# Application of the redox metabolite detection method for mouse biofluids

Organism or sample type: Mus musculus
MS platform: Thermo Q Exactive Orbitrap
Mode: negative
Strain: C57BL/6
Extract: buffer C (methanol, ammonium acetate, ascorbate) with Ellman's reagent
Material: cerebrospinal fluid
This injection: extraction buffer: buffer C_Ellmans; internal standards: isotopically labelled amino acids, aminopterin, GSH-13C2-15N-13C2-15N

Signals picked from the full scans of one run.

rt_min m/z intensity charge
8.47 147.031 2.6e6 -
8.47 151.005 5.4e5 -
8.50 112.989 2.3e5 -
8.52 130.016 2.8e5 -
8.52 152.982 1.4e5 -
8.52 114.021 1.1e5 -
8.54 303.467 2.4e5 -
8.54 297.885 1.8e5 -
8.55 169.015 1.3e6 1
8.55 135.031 1.1e6 -
8.55 135.972 9.8e5 -
8.55 151.005 6.3e5 -
8.55 167.000 4.2e5 -
8.55 220.180 2.9e5 -
8.55 255.994 1.4e5 -
8.55 290.992 1.2e5 -
8.57 426.941 2.4e6 1
8.57 260.995 1.2e6 1
8.57 229.988 9.2e5 1
8.57 350.978 6.3e5 1
8.57 364.994 5.8e5 1
8.57 276.990 5.7e5 -
8.57 321.988 5.6e5 -
8.57 303.977 3.7e5 -
8.57 275.982 3.0e5 -
8.57 586.998 3.0e5 1
8.57 273.978 3.0e5 -
8.57 277.998 2.9e5 -
8.57 398.959 2.4e5 -
8.57 362.996 2.4e5 -
8.57 275.015 2.3e5 -
8.57 332.065 2.0e5 -
8.57 261.982 1.9e5 -
8.57 409.047 1.8e5 -
8.57 365.978 1.5e5 -
8.57 408.062 1.4e5 -
8.57 379.010 1.2e5 -
8.57 381.973 1.1e5 -
8.57 110.992 4.5e5 -
8.57 793.948 3.6e5 -
8.57 123.009 1.9e5 -
8.57 123.903 1.8e5 -
8.57 335.020 1.7e5 -
8.57 335.045 1.2e5 -
8.57 410.963 1.1e5 -
8.57 625.956 1.1e5 -
8.57 151.982 1.1e5 -
8.57 423.000 1.1e5 -
8.62 295.887 2.1e5 -
8.62 381.984 1.1e6 1
8.62 87.009 9.5e5 1
8.62 173.010 9.5e5 -
8.62 99.009 6.5e5 -
8.62 101.025 6.4e5 -
8.62 168.014 4.5e5 -
8.62 607.943 4.0e5 1
8.62 563.955 2.3e5 1
8.62 380.050 1.3e5 -
8.62 254.017 1.3e5 -
8.62 108.005 1.0e5 -
8.65 111.009 8.8e5 -
8.65 308.101 5.6e5 1
8.65 215.034 2.6e5 -
8.65 401.060 2.1e5 1
8.70 135.972 9.8e5 -
8.70 332.065 1.3e5 -
8.70 217.031 1.1e5 -
8.72 275.014 1.7e5 -
8.72 625.954 1.1e5 -
8.72 94.981 2.8e6 -
8.72 169.993 1.5e6 -
8.72 89.025 1.0e6 1
8.72 101.025 9.3e5 -
8.72 260.994 9.2e5 1
8.72 229.988 7.7e5 -
8.72 99.009 6.6e5 -
8.72 199.984 5.1e5 1
8.72 276.989 4.7e5 -
8.72 350.977 4.5e5 -
8.72 416.949 4.1e5 -
8.72 321.987 3.6e5 1
8.72 812.927 3.3e5 -
8.72 98.744 1.8e5 -
8.72 275.981 1.7e5 -
8.72 303.976 1.3e5 -
8.72 364.060 1.2e5 -
8.72 143.072 1.1e5 -
8.74 353.092 3.0e5 1
8.74 347.028 1.1e5 -
8.75 383.988 2.0e6 1
8.75 439.151 1.9e6 1
8.75 198.992 8.8e5 -
8.75 383.050 5.6e5 1
8.75 365.056 4.5e5 1
8.75 379.072 4.0e5 1
8.75 184.992 3.1e5 -
8.75 195.052 1.9e5 -
8.75 118.052 1.5e5 -
8.75 339.076 1.3e5 1
8.75 397.082 1.1e5 -
